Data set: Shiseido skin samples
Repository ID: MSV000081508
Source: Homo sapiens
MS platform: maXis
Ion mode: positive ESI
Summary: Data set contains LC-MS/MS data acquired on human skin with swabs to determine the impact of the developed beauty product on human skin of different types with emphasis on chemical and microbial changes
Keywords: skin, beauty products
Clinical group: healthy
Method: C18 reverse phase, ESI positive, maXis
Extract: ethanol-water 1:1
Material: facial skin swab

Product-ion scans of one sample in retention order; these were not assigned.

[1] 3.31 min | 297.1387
99.083 14
141.993 12
151.040 25
194.081 15
195.079 13
196.078 15
211.073 50
218.068 12
221.093 15
223.077 40
225.089 17
235.071 20
237.026 13
237.089 58
237.124 22
241.044 13
251.102 25
261.023 14
267.083 14
279.137 100
280.142 36
286.074 33

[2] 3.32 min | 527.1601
151.036 14
181.049 100
185.079 26
199.051 24
207.100 20
251.087 13
279.136 13
304.089 15
308.976 14
337.131 14
343.110 32
361.182 13
393.203 14
473.280 13
492.104 16
496.187 13
496.540 14
496.699 15
507.497 20
509.995 15
518.310 14
520.294 14

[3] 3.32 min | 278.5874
158.997 6
168.052 4
169.104 4
177.004 8
177.052 6
186.068 10
195.066 7
197.058 5
205.062 5
211.075 13
222.072 5
223.068 6
224.080 5
225.089 7
228.070 18
237.087 18
240.072 5
249.079 5
250.078 6
251.108 9
258.082 25
267.088 100

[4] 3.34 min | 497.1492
125.057 16
151.039 100
151.082 8
152.039 23
153.051 21
169.050 19
185.080 49
213.080 9
253.066 8
279.139 9
290.900 8
295.084 21
298.139 8
305.164 8
313.032 9
313.086 57
313.123 12
349.080 7
360.135 10
368.889 9
451.491 9
483.359 7

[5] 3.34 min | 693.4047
103.072 36
133.088 96
147.097 61
147.115 49
148.103 50
169.048 39
191.125 78
221.141 100
235.147 36
236.896 46
353.227 43
370.898 35
415.118 36
430.264 36
443.176 41
480.654 36
538.870 35
575.329 55
598.159 40
642.371 77
646.595 40
650.432 41

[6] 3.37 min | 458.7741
89.059 41
132.099 23
133.048 31
133.086 100
147.080 30
177.110 27
195.091 30
253.152 34
259.087 26
267.136 25
306.164 28
340.184 25
355.668 39
359.089 27
362.172 31
369.936 24
373.042 25
384.660 29
393.216 32
415.243 25
419.214 28
457.227 30

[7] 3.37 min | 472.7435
103.040 70
164.043 56
177.107 66
181.085 58
250.137 60
253.073 67
255.055 71
258.063 61
269.111 65
315.132 68
318.965 96
345.222 59
375.197 75
390.898 100
411.149 70
424.272 55
442.865 73
443.999 87
457.881 80
461.269 78
461.770 69
470.747 63

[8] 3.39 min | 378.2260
89.059 34
101.058 3
103.075 100
107.069 4
133.086 54
147.101 36
155.097 6
162.102 5
168.110 6
177.112 40
191.128 3
195.117 4
199.127 4
209.134 6
219.119 4
221.138 9
239.145 10
276.856 3
283.173 6
319.175 4
327.207 7
353.212 5

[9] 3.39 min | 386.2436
89.057 33
103.075 100
132.074 20
133.084 44
147.103 35
177.114 33
178.120 18
199.102 18
221.140 25
237.095 17
239.140 21
243.152 19
254.134 18
284.140 19
305.167 18
310.862 17
328.372 19
366.188 39
373.117 19
377.746 28
380.223 46
384.148 21

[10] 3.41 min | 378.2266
80.055 23
89.062 79
89.088 24
103.074 100
131.070 20
133.083 40
146.090 23
147.102 34
177.113 74
194.057 20
195.113 22
207.068 25
239.142 37
254.871 21
283.176 31
291.914 22
309.062 21
328.217 26
334.165 22
361.039 26
371.241 24
376.710 22

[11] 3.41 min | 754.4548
103.076 46
133.082 55
177.112 72
185.136 32
205.050 32
222.092 42
300.063 34
317.185 42
388.830 44
454.105 32
476.199 38
496.698 32
520.080 100
605.761 39
630.980 39
664.056 36
672.671 38
706.358 42
733.087 33
737.458 90
739.451 40
751.358 41

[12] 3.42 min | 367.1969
111.040 36
123.040 36
133.084 51
172.062 37
173.065 37
196.070 35
248.939 32
249.142 9
253.037 8
253.101 18
258.712 8
309.156 22
323.932 32
326.025 44
345.095 17
349.212 32
350.362 12
351.852 31
365.154 33
365.193 100
365.276 45

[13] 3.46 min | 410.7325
103.075 100
132.103 13
133.085 32
147.093 11
161.085 15
166.088 14
177.041 14
177.111 10
182.098 11
195.109 11
221.141 22
223.157 12
254.141 15
262.127 10
271.123 12
293.144 11
297.846 12
388.109 15
395.327 10
402.736 18
408.946 10
408.977 12

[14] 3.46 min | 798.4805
103.075 94
133.082 90
147.102 94
148.103 71
201.106 93
207.080 76
227.094 66
227.139 63
311.078 76
357.156 74
459.830 100
463.786 69
479.033 67
535.021 71
569.216 85
583.184 77
605.795 76
653.723 76
685.989 86
703.877 72
721.601 78
754.621 76

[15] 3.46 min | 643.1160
135.086 11
275.129 10
285.100 8
307.060 8
333.062 100
334.060 18
354.119 14
375.869 8
434.066 8
451.455 9
490.021 7
500.177 8
531.001 11
537.187 9
544.520 8
576.641 7
580.601 10
581.500 9
583.321 8
597.196 8
612.862 10
635.313 9

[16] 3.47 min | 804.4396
136.107 70
140.070 91
163.073 63
179.076 70
255.095 92
310.141 79
340.089 77
355.097 64
374.011 76
399.025 73
419.741 66
533.187 77
535.114 81
557.753 69
594.451 100
625.071 70
662.837 63
662.944 63
677.978 63
719.018 87
772.170 67
801.504 81

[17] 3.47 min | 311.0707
125.093 20
141.124 16
156.013 40
156.077 100
157.046 12
159.002 14
173.061 47
204.016 11
236.049 13
236.865 13
245.105 13
249.144 13
249.176 16
262.994 15
281.062 12
291.099 15
291.902 15
293.201 13
295.127 13
296.142 15
298.140 24
300.993 11

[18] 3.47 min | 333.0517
89.061 42
137.057 52
140.997 10
179.102 52
182.994 33
202.107 100
221.060 33
242.914 30
246.981 57
278.904 28
295.110 16
297.308 25
301.907 41
310.897 54
313.200 27
314.159 33
317.202 66
322.126 10
326.939 31
331.168 37
331.207 56

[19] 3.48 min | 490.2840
120.079 28
151.070 36
177.116 34
201.115 100
202.105 23
215.134 48
245.078 36
259.057 57
262.051 44
270.084 20
273.057 25
352.214 22
381.834 31
391.087 38
398.287 25
398.846 33
428.509 62
431.247 20
447.871 21
455.549 30
482.088 46
488.586 34

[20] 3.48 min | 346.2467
83.076 17
123.114 7
167.032 13
181.048 3
193.004 6
216.920 4
227.163 100
227.228 26
228.169 35
229.068 11
248.943 18
271.093 16
307.010 3
312.027 16
317.905 23

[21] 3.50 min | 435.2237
89.058 35
103.074 100
104.075 18
133.086 41
147.100 59
166.092 17
173.099 11
177.115 13
182.106 14
188.105 17
195.110 18
232.128 15
258.107 11
277.098 11
285.690 13
407.227 12
424.245 68
424.747 30
425.255 12
432.225 38
432.732 80
433.246 31

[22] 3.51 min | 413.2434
89.056 23
90.062 22
103.067 18
104.080 21
133.084 100
134.109 23
155.095 18
177.114 23
180.128 18
183.100 22
199.121 27
232.921 24
233.060 18
233.137 19
250.184 18
268.171 20
295.197 20
343.295 22
347.187 20
360.274 23
366.882 20
380.112 20

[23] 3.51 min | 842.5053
147.098 100
167.074 66
178.130 66
233.070 45
298.916 61
308.107 74
326.129 53
329.068 75
380.239 61
383.218 47
387.986 68
411.116 75
457.240 53
473.288 50
479.105 63
544.917 75
562.179 64
609.923 55
641.234 56
694.215 75
714.139 64
720.917 58

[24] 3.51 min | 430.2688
89.071 63
103.076 60
133.086 100
145.097 74
218.103 88
228.140 88
253.162 93
259.093 59
261.128 76
271.129 58
277.091 75
288.096 85
295.364 59
300.976 66
323.216 67
342.397 87
360.882 84
368.901 80
402.959 74
410.708 66
416.392 90
421.925 69

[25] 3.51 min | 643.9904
159.076 26
213.108 28
315.192 21
350.881 24
359.899 33
417.101 26
438.106 24
438.814 25
444.749 24
445.276 21
468.188 46
477.833 25
479.916 23
506.932 29
561.228 24
589.259 27
608.700 24
627.741 25
640.743 26
641.262 41
641.351 100
641.855 62

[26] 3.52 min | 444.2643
89.060 36
103.074 100
104.078 10
107.071 9
121.070 7
133.085 57
134.092 7
147.100 36
148.101 7
175.094 11
177.110 67
188.098 11
195.111 17
221.134 14
235.148 8
236.154 8
265.168 9
327.203 13
353.210 7
403.842 7
442.228 12
442.266 9

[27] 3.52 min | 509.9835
166.163 10
181.050 16
209.090 11
301.914 11
307.034 12
309.181 12
319.932 20
348.395 12
352.184 12
370.884 11
381.219 13
408.820 10
425.178 10
441.231 11
455.020 10
492.988 11
494.252 14
498.502 27
507.503 100
507.609 16
507.709 11
508.001 19

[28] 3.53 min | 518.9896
177.110 12
194.920 19
209.086 17
233.069 12
284.181 24
315.101 20
405.030 15
451.491 16
454.247 22
470.132 12
471.189 20
477.473 15
494.036 17
496.228 15
498.501 22
499.121 23
499.485 18
501.105 16
506.472 16
507.501 100
508.002 18
510.993 16

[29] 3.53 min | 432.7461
89.059 33
102.064 15
103.074 100
117.088 20
133.086 80
134.086 16
177.122 63
178.112 17
195.123 16
217.102 21
271.128 15
282.871 14
342.923 20
344.117 15
378.100 19
382.427 23
385.928 16
395.191 14
397.244 14
417.255 16
421.715 17
430.160 17

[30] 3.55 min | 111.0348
79.015 100

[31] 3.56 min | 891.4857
164.046 63
261.071 62
293.134 64
377.226 71
395.150 84
402.829 61
406.087 70
431.925 61
507.184 65
552.534 85
661.857 89
668.711 68
682.816 75
685.417 86
685.488 64
702.249 72
726.266 77
728.200 62
731.275 67
752.856 100
858.018 73
888.595 62

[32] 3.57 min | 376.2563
146.097 2
177.119 2
239.166 2
248.064 2
257.174 100
258.176 10
259.177 2
322.882 2
332.102 2
348.173 2

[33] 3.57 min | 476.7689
89.060 21
103.074 100
133.085 52
147.101 60
151.091 16
177.113 22
193.013 16
217.125 17
221.137 25
225.112 16
233.069 25
283.169 21
298.156 16
320.183 15
391.192 19
435.856 16
465.791 20
466.296 28
468.276 48
468.779 52
469.271 23
474.577 19

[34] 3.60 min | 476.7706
90.046 40
103.073 98
113.060 43
131.049 39
166.091 50
178.111 41
193.083 43
215.126 56
239.146 39
265.170 50
277.156 44
352.369 40
359.191 44
370.144 49
384.206 51
418.865 48
426.375 47
428.871 48
446.854 43
457.857 42
468.273 80
474.309 100

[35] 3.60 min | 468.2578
89.059 65
103.074 52
104.078 27
117.090 36
133.085 87
134.088 17
147.101 100
166.088 18
177.114 33
210.115 21
217.090 18
253.169 18
283.171 21
331.170 19
362.854 20
368.213 21
372.975 20
409.118 25
414.363 19
431.930 17
465.281 19
468.258 18

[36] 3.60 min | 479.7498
89.058 49
102.065 12
103.075 49
124.079 11
133.089 100
146.062 10
147.099 32
155.098 14
161.063 15
177.109 25
199.121 20
253.172 18
273.106 10
283.090 11
287.151 13
312.837 12
350.864 9
428.853 12
429.311 10
469.294 13
474.148 10
477.754 19

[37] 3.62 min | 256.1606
166.078 7
167.085 100
168.094 27
169.086 7
234.955 2
236.956 5
238.927 6
252.964 6

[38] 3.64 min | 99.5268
98.508 40
99.003 100

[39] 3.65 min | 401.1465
152.041 14
193.089 12
217.083 46
233.104 13
247.095 18
263.104 16
264.034 16
275.073 22
291.097 27
298.173 12
309.125 12
310.119 14
315.088 31
330.109 52
337.108 25
351.125 20
353.111 14
357.082 13
368.128 15
371.151 12
383.150 100
384.160 24

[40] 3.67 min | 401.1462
146.050 23
160.056 21
166.153 23
167.070 35
203.040 23
230.100 21
254.016 20
258.868 30
264.077 20
269.087 29
307.088 20
322.212 23
335.085 30
353.015 20
361.077 21
371.159 21
372.136 37
383.144 100
383.184 33
384.155 23
394.165 31
401.150 53

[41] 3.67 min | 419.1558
133.078 20
151.045 22
163.078 20
167.068 41
177.108 23
193.082 27
197.074 20
216.076 24
231.075 21
235.085 28
291.913 25
315.086 26
316.094 40
316.989 20
330.106 89
331.110 22
368.135 23
369.138 22
371.227 22
384.165 37
385.179 23
401.156 100

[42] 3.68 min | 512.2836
95.015 35
103.075 32
133.087 58
147.112 36
199.122 45
207.049 31
241.108 38
247.937 53
287.990 32
329.878 38
337.143 62
381.077 31
383.968 42
384.959 36
405.237 31
406.314 40
447.139 32
451.993 37
498.496 83
507.499 100
509.193 34
509.316 37

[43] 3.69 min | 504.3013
121.098 13
143.108 10
177.113 17
192.112 26
201.109 37
203.119 19
214.991 11
215.128 100
216.132 15
233.163 11
291.076 12
317.025 11
330.367 15
365.137 12
414.841 10
418.281 15
420.911 10
428.803 12
442.149 16
485.802 11
496.250 14
502.254 13

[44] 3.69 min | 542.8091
89.107 37
103.071 84
155.064 51
157.004 38
162.089 40
177.108 82
183.102 45
188.098 41
191.128 51
196.085 40
199.111 61
200.064 53
277.101 86
282.117 41
283.175 48
326.092 42
351.066 47
401.134 41
470.841 38
473.350 40
498.492 100
534.318 46

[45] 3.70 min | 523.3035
103.073 46
133.086 55
146.094 35
155.088 25
165.092 25
177.113 41
177.142 23
242.124 25
263.146 27
281.075 40
362.951 25
424.087 22
431.946 23
433.491 22
437.239 24
453.961 27
492.285 29
498.486 26
507.498 100
511.997 24
516.504 23
517.321 24

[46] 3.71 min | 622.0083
157.985 26
161.071 27
162.064 27
209.072 30
211.079 30
228.982 38
246.923 44
247.943 35
287.946 35
333.941 28
391.983 32
393.966 41
415.961 29
421.106 28
436.848 27
477.995 34
488.944 27
529.445 31
540.007 100
558.013 35
559.018 35
567.228 35

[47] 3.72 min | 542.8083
89.057 48
103.077 52
133.087 82
177.058 46
195.127 49
205.123 46
205.153 52
206.997 40
213.036 46
216.934 42
242.174 46
283.169 41
293.140 42
368.979 46
382.227 42
428.865 43
462.005 43
497.877 42
498.501 63
507.500 84
509.999 40
516.505 100

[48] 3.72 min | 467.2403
89.068 29
124.078 27
133.086 70
173.208 29
177.111 100
178.116 41
194.905 23
205.123 31
221.135 28
263.144 27
327.194 36
333.349 21
335.182 21
351.179 22
360.380 25
362.917 34
368.893 22
370.896 21
388.890 30
442.125 26
446.886 21
465.241 90

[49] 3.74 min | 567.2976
104.076 45
117.085 43
133.088 42
147.106 71
161.067 50
167.071 43
241.111 40
271.098 87
283.172 42
285.072 40
289.148 40
295.164 44
307.932 41
349.867 41
365.155 62
370.798 51
380.215 55
409.822 47
422.226 43
459.544 41
544.503 52
564.304 100

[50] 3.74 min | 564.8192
89.063 66
117.081 51
133.083 89
177.111 72
183.065 57
191.073 77
291.097 44
329.176 46
351.129 42
355.109 43
358.907 62
372.332 68
383.222 45
384.125 45
433.264 68
434.261 100
493.742 43
505.260 44
507.495 91
544.369 60
545.130 65
562.671 52

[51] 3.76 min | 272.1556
88.074 9
165.068 4
166.075 3
167.085 100
168.088 13
183.080 3

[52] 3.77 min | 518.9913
127.078 39
145.013 49
178.100 36
218.100 42
233.067 34
239.128 33
259.086 33
321.919 39
369.396 52
377.864 50
393.291 42
464.221 43
479.915 37
496.606 36
496.938 41
498.491 100
500.160 40
503.001 44
504.929 35
507.493 86
507.511 73
516.594 36

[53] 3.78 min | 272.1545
88.077 5
99.046 4
139.078 3
159.075 3
167.085 100
168.090 12
183.085 3
183.100 3
198.933 4
235.170 3
243.932 4
252.964 4
253.963 5
254.955 4
256.098 3
259.093 10
268.942 3

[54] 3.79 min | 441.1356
89.063 89
109.105 96
165.038 62
175.114 52
178.143 53
192.123 52
214.138 60
226.096 66
229.106 52
308.114 62
324.820 100
325.244 52
329.240 48
384.184 69
386.355 82
401.913 49
405.040 65
409.233 61
410.083 62
411.159 74
424.135 55
439.260 69

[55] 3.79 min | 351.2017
115.109 36
177.125 51
179.105 76
211.138 51
215.907 81
241.838 10
244.084 14
244.804 11
245.234 15
260.031 33
278.886 41
297.109 68
317.200 46
320.904 44
322.900 31
333.148 41
333.205 56
334.235 42
334.887 46
336.096 100
349.165 34
349.208 75

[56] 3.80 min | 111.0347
79.021 19
87.005 68
88.022 100
89.083 21
100.030 45

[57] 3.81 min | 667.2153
131.046 33
175.067 41
177.064 30
177.088 43
189.045 57
244.129 33
271.185 28
273.034 39
287.178 33
355.106 33
440.142 100
441.140 49
445.101 29
505.584 27
516.510 35
563.074 35
564.776 36
575.443 30
616.182 31
632.175 32
664.901 38
665.588 33

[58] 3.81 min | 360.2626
91.050 17
159.054 20
167.063 19
239.063 13
241.177 100
242.183 28
250.080 6
255.067 13
264.899 7
287.105 13
306.870 19
311.086 5
311.677 6
313.202 20
333.159 15
336.099 47
340.127 14
343.041 12
348.998 15
349.280 14
350.887 19
358.013 14

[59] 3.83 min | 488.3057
137.063 8
191.059 14
199.130 66
215.128 100
216.132 12
223.102 10
229.151 9
263.063 10
271.077 9
295.192 9
299.052 18
299.091 10
315.848 10
363.424 13
369.880 13
370.785 9
384.124 8
401.855 10
411.859 10
452.656 9
471.228 15
486.234 9

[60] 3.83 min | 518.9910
89.059 25
117.090 31
133.085 100
146.096 17
168.072 16
168.102 18
177.111 96
177.148 17
178.112 14
210.116 24
336.150 23
368.864 19
381.120 14
386.472 19
395.480 14
457.293 15
491.199 16
498.494 54
499.340 15
507.498 49
508.002 20
517.246 20

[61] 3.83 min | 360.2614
151.012 20
163.965 8
185.021 43
191.070 32
194.909 36
216.882 23
217.976 25
227.137 21
241.178 100
242.178 23
245.145 33
261.136 34
261.220 31
264.137 19
297.897 25
309.073 35
312.890 23
314.193 5
325.080 31
340.911 16
348.998 20

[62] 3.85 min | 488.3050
180.108 10
191.075 10
194.084 9
195.074 10
199.130 85
200.136 8
215.127 100
216.133 19
266.037 7
267.143 7
277.175 9
280.033 9
284.906 11
368.102 11
378.354 7
395.880 7
401.191 12
406.817 7
428.227 9
450.224 10
468.829 10
486.166 7

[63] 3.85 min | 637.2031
175.037 50
209.114 81
257.151 52
278.007 53
281.105 52
313.055 65
319.060 57
327.117 53
328.843 52
357.124 53
382.167 51
393.213 65
458.155 53
475.739 50
506.414 57
541.584 89
555.188 70
603.170 58
618.513 98
633.495 58
635.216 55
635.377 100
